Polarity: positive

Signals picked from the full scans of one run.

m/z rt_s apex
483.281 805 2.7e1
128.953 805 1.2e1
111.907 805 3.0e0
256.923 806 1.0e1
295.892 806 4.1e0
491.274 807 1.0e1
115.967 807 2.8e1
290.609 807 1.8e1
140.953 807 8.3e0
112.522 808 2.5e1
473.280 808 1.0e1
491.165 808 5.1e0
101.009 808 1.0e1
182.971 809 2.9e1
122.964 809 2.0e0
539.203 809 2.8e1
199.187 809 6.1e0
179.999 810 3.0e0
158.970 810 2.9e1
531.395 810 4.1e0
101.074 811 1.6e1
103.961 811 3.0e0
110.932 811 2.0e0
466.274 811 1.8e1
290.618 811 1.7e1
100.015 812 1.8e1
541.194 812 1.6e1
263.244 812 9.1e0
140.997 812 3.5e1
112.957 812 8.0e0
111.116 812 6.1e0
109.975 812 5.1e0
505.274 813 2.2e1
245.891 813 1.4e1
101.509 813 1.1e1
102.136 813 6.2e0
473.271 813 4.4e0
284.921 813 1.7e1
111.954 813 5.1e0
243.894 814 3.9e1
